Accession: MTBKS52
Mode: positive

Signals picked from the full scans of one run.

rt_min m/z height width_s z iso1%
0.16 186.953 2.2e1 5 - -
0.21 128.952 4.1e1 21 - -
0.26 130.964 3.8e1 5 - -
0.26 143.960 2.5e1 15 - -
0.30 145.930 2.6e1 6 - -
0.30 186.959 3.0e1 11 - -
0.31 130.967 4.2e1 16 - -
0.31 158.000 2.1e1 5 - -
0.37 186.953 2.3e1 4 - -
0.43 158.962 7.7e1 26 - -
0.46 117.936 2.5e1 36 - -
0.49 145.952 1.5e1 4 - -
0.54 186.956 2.3e1 4 - -
0.57 145.931 2.6e1 7 - -
0.62 130.968 4.4e1 8 - -
0.64 128.953 3.8e1 8 - -
0.65 143.957 1.6e1 5 - -
0.68 146.166 3.3e1 3 - -
0.70 296.946 6.0e1 4 - -
0.70 529.869 3.9e1 3 - -
0.70 117.947 3.6e1 4 - -
0.70 186.961 2.2e1 5 - -
0.71 270.947 8.4e1 3 - -
0.71 525.900 8.0e1 3 - -
0.71 412.917 7.1e1 3 - -
0.71 386.919 6.7e1 3 - -
0.71 610.887 6.6e1 5 - -
0.71 110.264 5.6e1 4 - -
0.71 496.907 5.5e1 4 - -
0.71 614.877 5.4e1 3 - -
0.71 453.872 3.9e1 3 - -
0.71 285.899 3.6e1 4 - -
0.71 582.880 3.6e1 4 - -
0.71 704.782 3.4e1 3 - -
0.71 870.812 3.3e1 4 - -
0.71 869.824 3.3e1 3 - -
0.71 868.828 3.2e1 4 - -
0.71 115.992 3.2e1 4 - -
0.71 156.017 2.9e1 4 - -
0.71 149.957 2.8e1 4 - -
0.71 585.884 2.6e1 3 - -
0.71 110.310 2.6e1 2 - -
0.71 725.865 2.2e1 3 - -
0.71 468.917 1.8e1 2 - -
0.71 227.980 1.7e1 4 - -
0.72 269.948 7.4e1 4 - -
0.72 215.914 6.1e1 4 - -
0.72 450.903 6.0e1 4 - -
0.72 256.943 5.6e1 4 - -
0.72 452.900 5.5e1 3 - -
0.72 756.842 5.3e1 3 - -
0.72 610.875 5.3e1 4 - -
0.72 443.876 5.2e1 4 - -
0.72 481.850 4.4e1 3 - -
0.72 105.005 4.1e1 3 - -
0.72 132.999 3.7e1 4 - -
0.72 783.814 3.5e1 3 - -
0.72 123.042 3.3e1 3 - -
0.72 712.779 3.1e1 3 - -
0.72 727.847 3.0e1 3 - -
0.73 100.026 5.0e1 3 - -
0.73 123.046 3.9e1 5 - -
0.74 129.036 7.4e1 5 - -
0.74 301.900 4.5e1 4 - -
0.79 990.469 7.1e1 4 - -
0.79 804.553 5.1e1 3 - -
0.80 1041.459 5.2e1 3 - -
0.85 310.828 7.8e1 3 - -
0.85 120.066 5.6e1 4 - -
0.85 298.991 4.2e1 4 - -
0.86 203.053 7.0e1 5 - -
0.86 177.062 6.9e1 6 - -
0.86 285.020 3.1e1 4 - -
0.88 510.804 2.2e1 3 - -
0.91 117.074 5.3e1 2 - -
0.92 677.174 6.7e1 3 - -
0.92 120.069 4.3e1 5 - -
0.92 115.040 4.2e1 3 - -
0.93 523.181 8.4e1 2 - -
0.93 525.155 6.3e1 3 - -
0.93 112.050 5.3e1 2 - -
0.93 1578.478 4.9e1 2 - -
0.93 259.091 4.4e1 2 - -
0.93 519.184 3.7e1 2 - -
0.93 1570.464 3.0e1 3 - -
0.93 1177.869 2.0e1 5 - -
0.94 738.149 7.7e1 4 1 71
0.94 134.047 6.9e1 6 - -
0.94 712.191 5.3e1 3 - -
0.94 613.152 5.1e1 3 - -
0.94 475.179 4.1e1 3 - -
0.95 643.164 8.8e1 4 - -
0.95 776.105 3.5e1 4 - -
0.95 631.144 3.5e1 4 - -
0.96 229.155 8.6e1 3 - -
0.96 836.130 3.9e1 2 - -
0.96 264.022 5.3e1 4 - -
0.96 501.034 4.2e1 4 - -
0.96 553.053 3.3e1 5 - -
0.96 499.119 2.7e1 5 - -
0.97 230.993 2.8e1 5 - -
0.98 244.991 4.4e1 4 - -
0.98 843.151 3.3e1 7 - -
0.99 174.890 2.7e1 8 - -
0.99 416.879 1.9e1 3 - -
1.00 607.087 3.3e1 3 - -
1.01 212.845 2.5e1 4 - -
1.01 279.043 2.9e1 4 - -
1.01 518.002 2.3e1 5 - -
1.02 165.054 4.4e1 5 - -
1.02 455.100 2.6e1 4 - -
1.02 275.992 2.6e1 4 - -
1.03 123.046 4.3e1 4 - -
1.03 134.047 3.0e1 9 - -
1.04 837.120 2.5e1 4 - -
1.04 397.041 2.4e1 8 - -
1.04 105.112 2.0e1 6 - -
1.05 723.195 4.2e1 4 - -
1.05 776.087 2.2e1 5 - -
1.06 396.031 4.3e1 8 - -
1.06 738.137 3.4e1 7 - -
1.07 115.040 2.3e1 5 - -
1.07 531.054 1.7e1 3 - -
1.08 495.017 2.6e1 7 - -
1.09 123.050 3.2e1 3 - -
1.09 264.018 2.7e1 3 - -
1.09 143.032 1.7e1 6 - -
1.10 305.993 1.8e1 4 - -
1.11 361.946 1.4e1 4 - -
1.12 277.036 7.7e1 8 - -
1.12 189.039 2.4e1 4 - -
1.12 348.067 1.8e1 3 - -
1.14 247.044 6.4e1 5 - -
1.14 134.043 1.9e1 5 - -
1.14 205.948 1.9e1 7 - -
1.15 277.970 5.1e1 6 - -
1.15 141.956 1.6e1 9 - -
1.16 123.046 2.4e1 7 - -
1.18 157.015 3.1e1 4 - -
1.18 275.994 3.0e1 5 - -
1.18 127.041 2.1e1 4 - -
1.18 102.058 1.7e1 4 - -
1.20 158.963 1.6e1 4 - -
1.21 139.006 3.4e1 6 - -
1.21 277.122 1.7e1 4 - -
1.22 247.041 4.5e1 2 - -
1.23 543.121 4.6e1 4 - -
1.23 147.075 4.3e1 7 - -
1.23 150.063 2.1e1 6 - -
1.23 189.039 1.9e1 2 - -
1.23 128.950 1.7e1 8 - -
1.23 363.001 5.1e1 3 - -
1.23 314.073 2.3e1 3 - -
1.24 325.041 6.6e1 3 - -
1.24 115.036 2.0e1 9 - -
1.27 113.964 1.9e1 13 - -
1.28 396.030 2.5e1 4 - -
1.30 514.121 6.0e1 2 - -
1.30 460.199 3.2e1 4 1 34
1.31 152.057 6.9e1 5 - -
1.32 157.011 3.2e1 4 - -
1.32 101.025 2.8e1 3 - -
1.33 161.092 8.3e1 2 - -
1.33 112.050 4.5e1 3 - -
1.33 588.039 1.5e1 4 - -
1.34 136.061 7.3e1 3 - -
1.34 124.040 6.0e1 2 - -
1.34 129.018 5.8e1 9 - -
1.34 386.025 4.6e1 4 - -
1.34 115.041 2.8e1 5 - -
1.34 127.037 2.2e1 8 - -
1.34 148.061 5.2e1 9 - -
1.34 365.098 3.7e1 3 - -
1.35 261.057 2.9e1 6 - -
1.35 393.982 2.4e1 5 - -
1.35 451.980 2.1e1 4 - -
1.36 111.006 1.9e1 7 - -
1.36 589.050 1.4e1 4 - -
1.40 134.044 2.4e1 6 - -
1.40 189.043 2.2e1 8 - -
1.40 130.967 1.7e1 5 - -
1.40 158.964 1.7e1 10 - -
1.41 104.052 3.9e1 5 - -
1.41 115.039 1.5e1 8 - -
1.42 113.965 2.1e1 6 - -
1.44 175.026 1.8e1 6 - -
1.44 147.071 1.7e1 3 - -
1.45 317.934 1.5e1 4 - -
1.45 419.967 3.5e1 7 - -
1.45 189.039 1.8e1 3 - -
1.48 263.963 2.7e1 4 - -
1.49 141.015 4.1e1 4 - -
1.49 451.979 2.6e1 7 - -
1.50 449.971 5.9e1 3 - -
1.50 405.988 5.1e1 5 - -
1.50 125.024 5.0e1 3 - -
1.50 450.971 4.8e1 4 - -
1.50 222.067 4.3e1 3 - -
1.50 431.940 1.6e1 4 - -
1.50 231.095 1.6e1 4 - -
1.50 320.145 1.5e1 6 - -
1.51 227.016 7.4e1 4 - -
1.51 165.055 7.2e1 12 - -
1.51 113.026 6.1e1 5 - -
1.51 247.129 3.9e1 3 - -
1.51 462.981 3.7e1 3 - -
1.51 187.105 2.5e1 6 - -
1.51 148.057 3.8e1 7 - -
1.51 175.027 3.6e1 4 - -
1.51 143.032 3.4e1 6 - -
1.51 588.059 1.6e1 5 - -
1.52 157.014 8.1e1 6 - -
1.52 147.031 5.1e1 4 - -
1.52 391.980 4.1e1 6 - -
1.52 407.028 3.9e1 5 - -
1.52 335.946 2.6e1 6 - -
1.52 589.061 2.5e1 6 - -
1.53 215.017 7.9e1 4 - -
1.53 442.975 4.1e1 4 - -
1.53 147.028 4.0e1 6 - -
1.53 201.959 2.9e1 5 - -
1.53 175.109 1.7e1 3 - -
1.54 347.978 2.3e1 7 - -
1.54 147.077 1.9e1 8 - -
1.54 874.911 1.8e1 4 - -
1.55 544.127 2.5e1 7 - -
1.56 673.182 4.3e1 4 - -
1.56 104.106 3.5e1 10 - -
1.56 277.034 3.3e1 2 - -
1.56 229.155 6.8e1 4 - -
1.56 338.090 4.8e1 5 - -
1.56 673.170 4.6e1 4 - -
1.57 348.073 3.1e1 5 - -
1.58 166.069 2.5e1 4 - -
1.58 364.052 1.5e1 4 - -
1.62 524.183 1.5e1 3 - -
1.64 228.968 4.2e1 5 - -
1.64 148.064 2.2e1 6 - -
1.65 275.994 2.2e1 4 - -
1.66 153.041 1.5e1 9 - -
1.67 211.968 2.2e1 6 - -
1.68 127.040 2.2e1 6 - -
1.69 148.060 2.3e1 4 - -
1.69 124.050 1.6e1 5 - -
1.72 121.068 1.4e1 6 - -
1.73 141.959 5.8e1 18 - -
1.73 143.958 1.5e1 5 - -
1.77 348.070 4.3e1 8 - -
1.77 128.951 2.5e1 14 - -
1.80 166.060 6.1e1 4 - -
1.80 121.065 4.7e1 5 - -
1.82 130.050 8.2e1 5 - -
1.82 514.123 8.0e1 3 - -
1.82 696.070 4.9e1 2 - -
1.82 337.089 1.9e1 4 - -
1.83 817.268 1.9e1 3 - -
1.87 205.117 3.3e1 2 - -
1.87 159.030 2.4e1 7 - -
1.88 113.967 3.9e1 5 - -
1.88 524.188 3.1e1 7 - -
1.88 379.041 2.7e1 3 - -
1.88 213.124 2.0e1 8 - -
1.89 484.113 8.8e1 2 1 16
1.89 666.072 3.6e1 2 - -
1.89 538.119 2.6e1 4 - -
1.89 145.015 1.7e1 3 - -
1.89 152.057 8.2e1 5 - -
1.89 166.061 7.5e1 3 - -
1.89 308.083 7.1e1 4 - -
1.89 119.049 5.5e1 6 - -
1.89 355.074 4.4e1 4 - -
1.89 275.022 3.3e1 4 - -
1.89 189.959 3.2e1 4 - -
1.90 241.156 7.1e1 9 - -
1.90 219.133 3.7e1 5 - -
1.90 348.062 2.9e1 4 - -
1.90 259.042 2.7e1 3 - -
1.90 279.101 2.1e1 5 - -
1.90 449.218 1.9e1 5 - -
1.91 233.150 3.2e1 4 - -
1.92 170.045 4.4e1 6 - -
1.92 111.025 1.6e1 8 - -
1.97 133.106 5.5e1 3 - -
2.00 219.132 4.7e1 3 - -
2.01 311.120 3.0e1 2 - -
2.02 233.150 5.2e1 3 - -
2.02 158.005 1.7e1 4 - -
2.03 780.304 5.3e1 5 - -
2.03 116.070 3.6e1 4 - -
2.04 258.148 3.4e1 5 - -
2.05 364.066 2.3e1 2 - -
2.10 171.114 1.6e1 3 - -
2.13 171.025 1.4e1 4 - -
2.16 123.044 2.1e1 5 - -
2.17 478.103 4.3e1 5 - -
2.17 464.085 2.3e1 6 - -
2.17 186.958 2.0e1 7 - -
2.19 158.961 5.8e1 17 - -
2.19 113.963 5.1e1 11 - -
2.19 158.001 2.4e1 9 - -
2.20 130.966 4.8e1 21 - -
2.20 203.083 3.5e1 2 - -
2.21 568.127 6.8e1 5 - -
2.22 141.960 5.0e1 25 - -
2.23 145.935 1.4e1 4 - -
2.24 361.200 1.6e1 3 - -
2.25 306.043 2.4e1 4 - -
2.25 464.070 2.4e1 6 - -
2.27 335.137 3.4e1 4 - -
2.27 151.092 2.0e1 2 - -
2.27 111.020 1.6e1 6 - -
2.27 203.136 8.5e1 4 - -
2.28 160.073 2.5e1 6 - -
2.29 113.966 5.7e1 6 - -
2.29 239.101 3.2e1 3 - -
2.29 253.118 1.5e1 4 - -
2.30 303.146 2.8e1 4 - -
2.30 347.192 2.1e1 4 - -
2.30 141.060 1.6e1 3 - -
2.31 539.115 2.1e1 3 - -
2.32 374.212 1.5e1 3 - -
2.33 189.124 5.2e1 5 - -
2.33 388.216 3.8e1 3 - -
2.33 310.169 1.9e1 6 - -
2.33 141.055 1.7e1 4 - -
2.34 283.128 6.3e1 2 - -
2.34 128.952 4.0e1 24 - -
2.35 286.141 5.1e1 4 - -
2.38 215.138 4.3e1 8 - -
2.38 158.004 2.6e1 8 - -
2.39 128.949 3.7e1 5 - -
2.39 120.083 1.5e1 4 - -
2.40 113.963 5.0e1 5 - -
2.40 166.081 1.5e1 11 - -
2.41 158.962 7.4e1 24 - -
2.41 459.213 2.2e1 5 - -
2.43 321.094 6.5e1 4 - -
2.44 121.083 2.1e1 3 - -
2.45 169.048 5.2e1 3 - -
2.46 128.950 3.6e1 5 - -
2.46 111.020 2.1e1 9 - -
2.47 113.967 4.9e1 8 - -
2.47 138.055 2.1e1 3 - -
2.49 158.002 1.7e1 4 - -
2.49 332.175 1.5e1 2 - -
2.51 219.968 6.2e1 4 - -
2.55 149.059 5.6e1 3 1 13
2.55 103.053 5.5e1 4 - -
2.56 107.049 3.5e1 4 - -
2.59 395.125 2.3e1 2 - -
2.60 137.061 4.3e1 3 - -
2.60 338.100 4.4e1 4 - -
2.60 745.368 4.3e1 5 - -
2.60 128.953 4.1e1 13 - -
2.61 311.126 6.6e1 3 - -
2.62 368.098 7.2e1 3 - -
2.64 317.177 4.6e1 4 - -
2.64 398.159 1.9e1 2 - -
2.64 260.165 1.8e1 3 - -
2.66 369.997 6.8e1 4 - -
2.66 203.139 8.8e1 3 - -
2.66 155.032 4.5e1 5 - -
2.66 137.023 2.0e1 3 - -
2.71 308.091 7.9e1 4 - -
2.71 422.159 3.7e1 2 - -
2.72 221.125 6.6e1 4 - -
2.72 441.148 2.2e1 5 - -
2.73 272.161 1.5e1 4 - -
2.74 173.130 5.0e1 2 - -
2.76 279.131 6.4e1 4 - -
2.76 128.955 3.7e1 5 - -
2.76 158.082 2.5e1 2 - -
2.77 246.145 5.7e1 5 - -
2.77 229.124 1.7e1 4 - -
2.77 274.178 3.4e1 3 - -
2.78 404.152 8.3e1 4 - -
2.78 259.043 4.4e1 4 - -
2.78 157.133 2.2e1 4 - -
2.78 186.960 1.8e1 4 - -
2.79 242.147 4.1e1 4 - -
2.79 516.225 3.6e1 5 - -
2.79 143.117 1.8e1 4 - -
2.80 158.077 1.7e1 4 - -
2.81 141.960 4.5e1 53 - -
2.81 145.929 2.0e1 8 - -
2.82 128.950 3.5e1 8 - -
2.85 130.967 4.7e1 23 - -
2.85 159.031 3.5e1 3 - -
2.85 220.049 2.4e1 5 - -
2.85 331.002 2.2e1 4 - -
2.86 132.105 4.2e1 4 - -
2.86 157.134 1.7e1 2 - -
2.86 199.059 1.6e1 3 - -
2.87 158.003 2.5e1 11 - -
2.88 186.956 2.5e1 4 - -
2.88 816.403 1.6e1 5 - -
2.92 360.215 4.4e1 4 - -
2.92 363.165 3.0e1 4 - -
2.92 186.952 2.2e1 3 - -
2.92 347.181 1.8e1 5 - -
